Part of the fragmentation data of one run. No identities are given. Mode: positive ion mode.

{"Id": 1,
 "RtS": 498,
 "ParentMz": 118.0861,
 "mz": [118.0849,94.0365,96.0057,96.9967],
 "relInt": [100,10,10,8]}

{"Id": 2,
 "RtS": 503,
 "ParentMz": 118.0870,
 "mz": [118.0866,103.9559],
 "relInt": [100,4]}

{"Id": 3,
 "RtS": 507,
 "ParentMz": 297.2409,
 "mz": [297.2414,279.2331,112.1185,161.9691,147.0447,276.1218,228.0451,272.8963,230.9402,206.0936,239.2291,250.9383,230.0884,255.2103,175.0378,214.0817,231.0956],
 "relInt": [100,13,12,11,10,10,10,8,8,7,7,7,7,7,5,5,4]}

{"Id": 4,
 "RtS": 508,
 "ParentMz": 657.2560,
 "mz": [657.2581,597.2300,569.2436,598.2322,597.1660,599.2356,469.1870,495.1688,467.1661,655.3245,468.1759,496.1817,481.1609,441.1877,439.1410,655.2118,628.2643,655.1807,596.1719,595.1750,598.1874,454.1709],
 "relInt": [100,70,19,17,15,13,11,11,10,10,9,9,8,8,8,8,8,8,7,7,6,5]}

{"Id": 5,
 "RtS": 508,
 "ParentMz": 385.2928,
 "mz": [385.2935,107.0859,333.0630,174.0577,130.1567,318.9260,364.0375,366.0970,324.8380,300.8666,174.1288,375.1141,324.3333,382.9771,346.0978,312.8480,360.8454,381.0685,275.9571,360.0103,383.3028,299.0481],
 "relInt": [100,17,11,8,8,8,8,7,7,7,6,6,5,5,5,4,4,4,4,4,4,3]}

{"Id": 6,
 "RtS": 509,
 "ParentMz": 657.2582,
 "mz": [657.2587,597.2383,598.2424,569.2390,599.2344,441.1930,570.2461,467.1730,496.1747,469.1809,468.1783,571.2400,597.1609,625.2319,470.1798,439.1332,629.2574,440.1622,481.1537,655.1912,654.3002,426.1833],
 "relInt": [100,46,21,13,11,10,9,8,7,7,7,7,5,4,4,4,4,4,3,3,3,3]}

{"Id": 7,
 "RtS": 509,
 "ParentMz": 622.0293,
 "mz": [622.0280,620.4440,619.4432,247.9310,415.9112,285.9654,301.8425,226.9605,297.2377,290.9446,310.3414,402.0658,498.7090,460.1896,86.0932,133.0883,313.2825,554.1072,619.3866,149.0038,248.9333,289.9462],
 "relInt": [100,18,13,9,9,8,7,7,7,6,6,6,6,6,6,6,6,6,6,5,5,5]}

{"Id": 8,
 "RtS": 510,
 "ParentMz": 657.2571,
 "mz": [657.2545,597.2334,598.2378,569.2473,654.3018,468.1767,469.1926,453.1543,482.1653,496.1855,629.2538,601.2720,481.1537,514.1676,542.2094,655.1778,451.0532,467.1711,471.1685,481.1883,397.6888,453.1224],
 "relInt": [100,51,27,19,14,10,10,9,9,9,8,7,7,7,7,7,7,7,6,6,6,5]}

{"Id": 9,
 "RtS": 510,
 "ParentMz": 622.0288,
 "mz": [622.0310,363.2952,540.0117,558.0134,384.0952,379.9543,393.9622,348.8867,619.4320,548.8072,570.9468,386.8476,451.2464,503.3616,269.7981,460.1551,602.9188,314.2822,351.9531,413.9952,534.8468,539.9797],
 "relInt": [100,15,14,14,13,13,11,11,10,10,10,10,10,9,8,8,8,8,7,7,7,7]}

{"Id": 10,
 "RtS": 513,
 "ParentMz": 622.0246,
 "mz": [622.0248,619.4470,245.9364,308.0701,309.9537,351.9400,452.7964,559.6690,149.0607,289.7945,478.0104,415.2994,338.1160,414.4137,487.1983,516.7771,539.3068,125.9923,260.0976,439.2268,549.1259,620.3339],
 "relInt": [100,15,14,12,10,10,9,8,8,8,8,8,7,7,7,7,7,7,7,7,7,7]}

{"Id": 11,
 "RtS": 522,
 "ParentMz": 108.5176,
 "mz": [98.5113,97.5117,99.5116,100.5139,96.0105,95.5095,96.5111],
 "relInt": [100,25,24,18,11,7,5]}

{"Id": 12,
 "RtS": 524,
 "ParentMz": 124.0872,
 "mz": [124.0882,83.9290],
 "relInt": [100,6]}

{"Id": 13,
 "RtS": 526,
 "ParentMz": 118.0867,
 "mz": [118.0863,116.9722,117.0780],
 "relInt": [100,12,7]}

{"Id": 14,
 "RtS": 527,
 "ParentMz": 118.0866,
 "mz": [118.0861,109.0644],
 "relInt": [100,8]}

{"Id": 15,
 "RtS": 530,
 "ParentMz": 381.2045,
 "mz": [381.2061,325.1410,313.1443,297.1112,283.0929,297.1626,269.0889,314.1532,379.2027,267.1019,314.0995,311.1246,124.0867,255.1432,256.9115,358.3763,323.1683,210.9045,263.0702,204.0724,255.1115,250.9342],
 "relInt": [100,20,10,9,9,8,6,6,6,6,5,5,5,5,5,5,5,4,4,4,4,4]}

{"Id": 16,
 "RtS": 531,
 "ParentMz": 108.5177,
 "mz": [98.5125,96.0118,98.0118,97.9979],
 "relInt": [100,23,16,12]}

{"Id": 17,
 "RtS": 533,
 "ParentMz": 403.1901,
 "mz": [403.1895,241.2134,177.0553,312.2928,271.0914,349.3644,244.9026,315.0450,396.8133,375.8778,378.0856,354.8888,365.2035,228.9848,242.2225,255.0048,250.9534,401.3067,381.2116,186.0117,233.8695,299.0602],
 "relInt": [100,51,20,11,10,10,9,9,9,8,8,8,7,6,6,6,6,6,6,5,5,5]}

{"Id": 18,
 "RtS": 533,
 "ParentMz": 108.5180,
 "mz": [87.0062,98.0130,105.0135,97.0112],
 "relInt": [100,47,38,28]}

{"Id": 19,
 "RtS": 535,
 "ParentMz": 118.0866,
 "mz": [118.0859,94.9432],
 "relInt": [100,6]}

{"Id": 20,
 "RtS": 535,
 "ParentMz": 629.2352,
 "mz": [553.2216,554.2317,629.2343,608.2509,555.2258,552.1771,397.0219,552.7895,509.4759,607.2360,525.2321,271.1637,244.2370,318.1645,597.2125,281.1124,496.1963,167.8655,386.8091,418.1703,528.2297,576.6959],
 "relInt": [100,33,33,14,12,11,10,9,8,8,7,7,6,6,6,6,6,6,6,6,6,6]}

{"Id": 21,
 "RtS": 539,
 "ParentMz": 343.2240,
 "mz": [343.2234,163.0762,279.8805,281.0894,304.1802,313.0673,186.9592,321.2093,327.1580,320.8328,305.2363,325.8596,244.8882,120.0811,221.2239,239.0204,329.1561,259.0107,340.1989,309.0821],
 "relInt": [100,25,13,12,12,12,11,11,10,9,8,8,8,7,7,7,7,6,6,5]}

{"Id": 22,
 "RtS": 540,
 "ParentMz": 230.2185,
 "mz": [175.0409,147.0441,187.0400,131.0474,97.1000,174.1646,201.0593,177.0505,159.0138,184.8874,213.0605,101.0586,123.0821,103.0775,107.0574,128.0634,159.0432,168.9767,191.1722,149.1312,171.0809,159.0764],
 "relInt": [100,77,76,60,55,51,46,43,40,40,40,36,35,34,34,34,34,33,33,31,31,30]}

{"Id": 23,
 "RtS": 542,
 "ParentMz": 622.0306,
 "mz": [622.0368,274.9362,558.0123,393.9786,620.2195,265.2019,163.0987,561.0788,415.9109,97.0663,583.7925,267.9375,455.9803,521.3201,250.1565,295.1413,583.8851,148.1222,366.8564,594.6315,287.9387,403.3255],
 "relInt": [100,16,15,13,12,12,10,10,10,9,8,8,8,8,8,7,7,7,7,7,7,7]}

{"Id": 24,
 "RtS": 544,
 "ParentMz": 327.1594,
 "mz": [285.1116,155.0871,297.1119,253.0878,239.0791,266.0936,212.0827,199.1094,302.1551,238.1010,125.1310,297.9344,183.0740,260.8599,222.8818,325.1655,185.0570,255.9207,307.2782,181.0653,311.1623,137.1367],
 "relInt": [100,82,75,65,59,49,48,46,45,44,42,42,41,39,38,38,37,35,35,34,34,32]}

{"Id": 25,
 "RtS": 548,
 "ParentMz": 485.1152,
 "mz": [485.1127,227.0378,225.0556,303.0509,177.1159,223.0659,373.0986,151.0000,305.0396,281.0422,183.0826,412.7849,162.0954,433.8447,483.0827,168.0567,386.8141,444.7559,396.1682,419.2339,445.9915,226.0562],
 "relInt": [100,9,8,7,6,6,5,5,5,5,4,4,4,4,4,4,4,4,3,3,3,3]}

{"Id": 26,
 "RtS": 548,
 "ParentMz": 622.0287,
 "mz": [622.0239,540.0184,185.1545,550.6519,115.9685,382.1629,407.7839,292.9034,595.9018,617.3418,558.0067,561.4468,364.2496,475.9950,477.9251,577.7958,589.9689,540.7631,499.7808,176.9178,333.8540,455.9513],
 "relInt": [100,16,12,11,10,10,10,9,9,9,9,9,9,8,8,8,8,8,8,7,7,7]}

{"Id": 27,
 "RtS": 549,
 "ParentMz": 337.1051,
 "mz": [337.1086,310.8657,306.9069,137.1163,325.0754,268.9151,154.9379,112.9014,248.1748,269.9062,295.2000,148.0647,275.8874,193.1827,308.9008],
 "relInt": [100,10,8,8,8,7,7,6,6,5,4,4,4,3,3]}

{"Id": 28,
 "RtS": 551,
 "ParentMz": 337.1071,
 "mz": [337.1038,215.1365,297.0574,204.0203,253.0475,140.9750,169.0181,234.9953,207.0732,308.8950,203.8751,327.9144,135.0039,248.8546,270.9101,286.8957],
 "relInt": [100,11,8,8,8,8,8,8,6,6,5,5,4,4,4,4]}

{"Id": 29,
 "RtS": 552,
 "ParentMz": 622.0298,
 "mz": [622.0294,245.9392,540.0193,483.2505,566.1880,254.9180,288.9312,460.2158,619.4210,287.8700,491.4082,147.9944,243.9403,396.8134,461.6855,471.1378,303.1808,317.0703,352.0260,379.7826,442.7822,590.7294],
 "relInt": [100,16,11,8,8,8,7,7,7,7,7,6,6,6,6,6,6,6,6,6,6,6]}

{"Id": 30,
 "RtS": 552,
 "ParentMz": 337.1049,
 "mz": [337.1067,271.8955,275.8959,293.2036,279.0719,125.0601,80.0586,242.8782,315.2509,258.0584,335.1708,82.9429,266.9933,265.2143,333.0862,190.0346,250.9448,280.2037,295.1862],
 "relInt": [100,11,9,8,7,7,6,6,6,6,6,6,6,5,5,5,4,4,4]}

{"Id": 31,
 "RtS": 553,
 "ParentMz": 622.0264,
 "mz": [622.0285,393.9721,187.1600,332.9455,220.9430,539.9980,193.1206,266.3027,341.1156,265.0512,611.7230,275.2098,505.2556,534.2088,226.9538,162.9221,226.9133,478.1731,507.7523,537.9982,269.9295,283.2060],
 "relInt": [100,19,15,14,13,13,11,11,11,11,11,10,10,10,9,9,9,9,9,9,8,8]}

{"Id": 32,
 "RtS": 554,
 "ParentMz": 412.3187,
 "mz": [412.3193,121.0669,152.1100,410.2985,336.1795,138.9103,95.0883,277.0242,344.8607,389.1651,393.2929,158.9906,290.2112,109.1011,200.0479,123.0677,259.0883,364.0516,120.9812,288.1948,302.2115,331.2241],
 "relInt": [100,67,22,19,14,14,14,11,10,10,9,8,8,8,8,8,8,7,7,6,6,6]}

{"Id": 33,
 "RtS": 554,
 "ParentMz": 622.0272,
 "mz": [622.0299,477.9904,558.6663,475.2194,331.9603,446.8329,207.0594,263.2130,333.9503,578.8894,253.0037,204.8975,575.8482,250.9162,407.1649,490.9829,287.9468,547.2415,566.4139,593.2709,393.8083,596.9888],
 "relInt": [100,14,11,9,9,9,8,8,7,7,7,7,7,6,6,6,6,6,6,6,6,6]}

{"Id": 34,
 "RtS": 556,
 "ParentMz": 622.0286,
 "mz": [622.0318,593.2611,448.2251,456.5208,524.3997,475.9924,447.2261,549.2506,335.1629,477.2207,620.3514,522.2561,425.9994,540.0125,378.1320,561.2672,270.0022,302.8994,367.0021,449.1835,520.1797,521.2615],
 "relInt": [100,14,10,8,8,8,8,8,7,7,7,6,6,6,6,6,6,6,5,5,5,5]}

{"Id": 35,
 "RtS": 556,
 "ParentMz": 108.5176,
 "mz": [98.0128,96.0101,90.9036],
 "relInt": [100,53,42]}

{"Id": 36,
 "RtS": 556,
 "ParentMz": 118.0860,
 "mz": [118.0866,94.9439],
 "relInt": [100,5]}

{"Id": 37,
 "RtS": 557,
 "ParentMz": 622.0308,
 "mz": [622.0273,521.2546,594.2808,212.9179,593.2570,519.2411,561.3014,288.0016,467.2291,577.3092,278.1017,479.8251,523.4013,576.0734,124.0380,308.9990,335.1281,475.2109,168.9657,183.9502,184.1103,421.8185],
 "relInt": [100,15,11,10,9,9,9,8,7,7,7,7,7,7,7,6,6,6,6,6,6,6]}

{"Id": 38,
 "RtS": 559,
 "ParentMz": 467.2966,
 "mz": [467.2990,227.0878,241.2220,267.1170,179.1862,415.1065,400.7559,302.0952,129.0564,183.1757,351.7689,294.9104,334.1611,242.2270,227.0184,228.0850,350.0454,227.0580,240.2191,416.1016,278.8797,338.1401],
 "relInt": [100,15,12,3,2,2,2,2,2,2,2,2,2,1,1,1,1,1,1,1,1,1]}

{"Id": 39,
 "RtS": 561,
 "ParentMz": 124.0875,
 "mz": [124.0876,115.9614],
 "relInt": [100,8]}

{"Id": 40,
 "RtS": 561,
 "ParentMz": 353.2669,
 "mz": [353.2646,280.2595,245.2272,263.2357,95.0844,100.0709,281.2646,81.0719,167.1458,331.2996,133.1035,148.9379,316.2409,316.7448,197.1909,147.1148,216.9237,308.8513,179.1855,263.1998,331.2273,99.0846],
 "relInt": [100,67,29,25,17,15,14,13,12,12,11,10,9,9,8,7,7,7,6,6,6,6]}

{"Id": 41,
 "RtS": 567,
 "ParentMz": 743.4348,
 "mz": [743.4351,465.2026,466.2281,423.2752,333.2469,552.5032,136.1194,719.8868,338.9105,606.3049,671.7121,563.4116,476.9761,605.7112,449.1726,465.2354,562.3677,282.1856,250.2537,675.8051,149.1320,355.7802],
 "relInt": [100,14,8,8,7,7,7,7,7,6,6,6,6,6,5,5,5,5,5,5,5,5]}

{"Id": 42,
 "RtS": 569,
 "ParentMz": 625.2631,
 "mz": [625.2655,622.0291,623.0336,451.2181,565.2462,538.2615,566.2443,503.2407,537.2567,452.2141,522.2546,465.2402,521.2602,611.4615,232.8909,509.2102,622.2864,449.2320,539.2498,608.2601,401.1275,508.9934],
 "relInt": [100,48,11,10,10,8,7,6,5,5,5,4,4,4,4,4,4,3,3,3,3,3]}

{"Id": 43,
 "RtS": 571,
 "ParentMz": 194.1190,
 "mz": [194.1196,172.9775,173.0436,124.0885,170.9969,90.9782,122.1526,87.0448,136.0750,109.1026,136.0437,137.0939,158.9424,110.9977,190.9843],
 "relInt": [100,31,21,16,16,15,14,12,11,10,8,8,8,6,5]}

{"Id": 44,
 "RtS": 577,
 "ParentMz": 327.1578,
 "mz": [327.1568,297.1139,239.0650,285.1158,240.0817,257.9792,230.8564,245.0822,271.0981,287.9171,279.8801,279.9111,203.0316,210.8838,217.0504,179.8029,237.1254,248.8983,257.0823,298.1039,311.2954,200.8762],
 "relInt": [100,35,31,14,14,14,13,13,12,12,10,10,9,8,8,8,8,8,8,8,8,7]}

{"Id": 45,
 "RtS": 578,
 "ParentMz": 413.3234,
 "mz": [413.3262,365.1037,126.9473,283.0394,331.2110,87.0557,233.9688,353.1308,261.9392,402.8326,303.1496,386.1311,166.0635,163.9835,374.8071,306.7962,339.1620],
 "relInt": [100,10,10,10,9,8,8,8,7,7,6,6,6,6,4,4,3]}

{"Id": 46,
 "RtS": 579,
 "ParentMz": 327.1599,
 "mz": [327.1621,239.0737,325.2724,285.1071,241.0549,311.1275,271.0894,274.0259,297.1165,269.1218,222.8733,279.9061,157.0664,256.8855,310.9817,105.0685,252.9064,225.0545,264.8891,297.0872,325.0620,289.8404],
 "relInt": [100,29,28,18,11,11,11,11,11,10,9,8,8,8,8,7,7,7,7,7,7,6]}

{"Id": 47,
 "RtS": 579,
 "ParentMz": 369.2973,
 "mz": [369.2993,161.1376,251.0887,139.0549,193.9352,345.1664,359.2750,161.9716,349.7051,193.1124,286.0087,162.9097,149.0796,333.8525,349.0804,343.8313],
 "relInt": [100,8,8,8,8,8,7,5,5,5,5,5,4,4,3,3]}

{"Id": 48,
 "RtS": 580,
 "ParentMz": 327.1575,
 "mz": [327.1614,325.2673,271.0941,297.1126,239.0724,286.1169,228.8952,306.1578,255.0668,285.1206,184.1427,243.0752,211.0732,228.9469,170.0743,183.0786,146.0741,261.9357,282.1210,285.0763,245.0890,241.0516],
 "relInt": [100,61,46,25,21,16,15,14,12,11,10,10,9,9,8,8,8,8,8,8,8,7]}

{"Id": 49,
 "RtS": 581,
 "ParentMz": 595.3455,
 "mz": [595.3502,355.1411,409.2488,313.7054,387.8916,283.0548,388.8817,569.0550,121.1046,544.8943,356.0886,571.7781,354.8884,562.9602,155.0149,241.2145,282.3167,118.9750,517.2937,566.0500,148.9937,220.1298],
 "relInt": [100,13,11,10,8,8,7,7,7,7,7,6,6,6,6,6,6,6,6,6,5,5]}

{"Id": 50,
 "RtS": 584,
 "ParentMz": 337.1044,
 "mz": [337.1028,335.2540,187.0001,140.8945,173.1369,270.9704,159.9678,250.9387,247.1683,299.2265,115.0365,170.1477,310.8419,196.9677,282.0782,314.9122,318.2462,208.0712,223.9755,310.8890,187.1019,162.9055],
 "relInt": [100,15,12,11,11,11,11,11,9,9,9,9,9,8,8,8,8,7,7,7,7,6]}

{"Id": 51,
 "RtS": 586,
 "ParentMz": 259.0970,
 "mz": [259.0950,189.0519,229.0452,243.0691,227.0739,202.0265,188.0383,217.0431,235.8895,235.9030,205.0525,207.1344,213.0922,238.9963,185.0574,202.0580,213.0620,174.0234,184.0847,94.8999,187.0817,200.0404],
 "relInt": [100,22,15,12,10,8,7,7,6,6,6,5,5,5,5,5,5,5,5,5,5,5]}

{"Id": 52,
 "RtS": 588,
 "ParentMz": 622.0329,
 "mz": [622.0291,337.1098,558.0204,521.2350,309.1558,616.5066,177.0117,493.3687,589.4067,206.9657,243.9447,601.4998,168.9711,435.2153,463.4243,539.9969,349.9654,289.9519,363.4340,227.9257,576.2433,164.9313],
 "relInt": [100,12,11,10,9,9,8,8,8,7,7,7,7,7,7,7,7,7,7,6,6,6]}

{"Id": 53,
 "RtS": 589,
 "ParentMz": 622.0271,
 "mz": [622.0274,591.6860,558.0180,539.9990,602.9160,432.0170,365.9760,475.9910,507.9451,515.9817,287.9525,433.1971,515.0350,167.9991,251.0352,288.8457,306.9836,395.0223,525.5500,165.0912,227.0668,440.6818],
 "relInt": [100,20,18,13,13,12,12,12,12,11,11,11,10,10,10,10,9,9,9,9,9,9]}

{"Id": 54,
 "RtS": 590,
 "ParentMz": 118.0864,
 "mz": [118.0864,94.9445],
 "relInt": [100,14]}

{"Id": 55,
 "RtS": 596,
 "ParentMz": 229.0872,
 "mz": [229.0853,175.0383,214.0620,187.0427,163.9642,204.9716,142.0775,129.9708,205.0100,153.9588,128.0656,213.0574,120.0830,165.0765,181.9509,163.9419,173.0725,201.0942,186.9774,187.0742,91.0504,211.0659],
 "relInt": [100,12,12,9,8,8,7,7,7,7,6,6,5,5,5,4,4,4,4,4,4,4]}

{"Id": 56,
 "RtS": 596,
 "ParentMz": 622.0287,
 "mz": [622.0286,464.2619,305.9673,475.0658,507.5430,269.9420,587.8772,590.1618,267.9390,539.9973,200.0124,547.8741,308.2115,451.5005,536.2353,219.1086,167.0421,272.8498,441.8170,232.9243,247.9402,264.1483],
 "relInt": [100,15,13,13,13,13,13,13,12,12,11,11,11,11,11,10,10,10,10,10,10,10]}

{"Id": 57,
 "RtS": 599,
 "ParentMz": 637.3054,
 "mz": [637.3043,581.2432,337.0235,393.0886,582.2432,147.1185,525.1791,161.1314,469.1079,239.0429,338.0258,583.2401,307.0164,393.0241,260.9893,413.0773,635.3040,581.1986,580.2573,117.9573,360.0500,162.9080],
 "relInt": [100,75,50,30,27,17,12,9,9,6,6,5,5,5,4,4,4,4,4,4,4,3]}

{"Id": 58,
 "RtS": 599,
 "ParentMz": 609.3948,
 "mz": [609.3965,325.1975,467.2983,183.1001,307.1832,241.2147,606.2477,449.2906,607.2444,80.9477,326.1990,469.3053,607.2784,287.2210,437.2557,284.9982,303.0005,325.2916,528.2080,185.0091,450.2637,562.6470],
 "relInt": [100,25,15,10,9,8,8,7,6,5,5,5,4,4,3,3,3,3,3,3,3,3]}

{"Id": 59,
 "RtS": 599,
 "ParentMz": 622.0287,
 "mz": [622.0237,540.0215,351.9541,242.9428,620.3653,411.9838,183.9499,460.2068,397.8502,334.9585,543.7260,330.7586,455.9809,434.4054,229.0106,531.2377,333.8600,413.9459,269.9248,315.2796,393.9754,575.6840],
 "relInt": [100,12,11,11,10,9,8,8,8,7,7,7,7,7,6,6,6,6,6,6,6,6]}

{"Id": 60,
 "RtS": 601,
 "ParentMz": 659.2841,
 "mz": [659.2891,639.3085,655.3907,656.3919,589.6937,414.2143,499.3711,217.0669,656.3430,450.2911,475.8378,647.4261,427.2115,324.7490,614.9498,242.8908,320.1010,394.0945,468.1804,583.2621,580.7533,584.2469],
 "relInt": [100,40,21,17,11,10,9,9,9,8,8,8,8,7,7,7,7,7,7,7,7,7]}

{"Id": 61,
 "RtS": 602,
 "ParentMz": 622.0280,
 "mz": [622.0262,393.9710,245.1943,475.9950,605.2734,356.1516,365.1112,372.3500,246.9058,290.9230,125.9923,254.9244,290.0025,309.9583,577.7341,276.1983,374.0144,416.9258,429.1481,510.1838,589.4757,133.1016],
 "relInt": [100,17,12,12,11,11,11,10,9,9,9,9,9,9,9,9,9,9,9,9,9,8]}

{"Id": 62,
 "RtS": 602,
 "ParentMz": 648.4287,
 "mz": [241.2172,245.1386,648.4312,187.0969,431.2269,246.1394,242.2213,613.4061,373.1869,413.1762,409.2578,427.3163,227.1327,432.2371,428.3197,614.3840,228.1329,449.2834,377.8343,227.0856,431.1915,641.5911],
 "relInt": [100,28,23,17,16,12,11,11,10,9,9,9,7,7,6,6,5,5,4,4,4,4]}

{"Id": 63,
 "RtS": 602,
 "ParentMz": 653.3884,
 "mz": [653.3871,413.1816,241.2196,409.2546,453.2080,245.1389,450.2896,449.2892,227.0877,410.2628,228.0941,651.2768,414.1773,604.0752,242.2181,184.1850,333.8287,555.3641,573.1885,141.0965,519.2104,615.4090],
 "relInt": [100,18,8,8,5,4,4,4,3,2,2,2,2,2,2,1,1,1,1,1,1,1]}

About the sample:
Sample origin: Citrus sinensis
MS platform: maXis 4G
Preparation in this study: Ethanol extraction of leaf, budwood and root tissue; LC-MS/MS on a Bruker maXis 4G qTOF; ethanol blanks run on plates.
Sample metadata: genotype: rootstock Swingle; extract: ethanol; material: Leaf; strain: Valencia scion; disease rating: 4; setting: orchard grove; health: Sick
Data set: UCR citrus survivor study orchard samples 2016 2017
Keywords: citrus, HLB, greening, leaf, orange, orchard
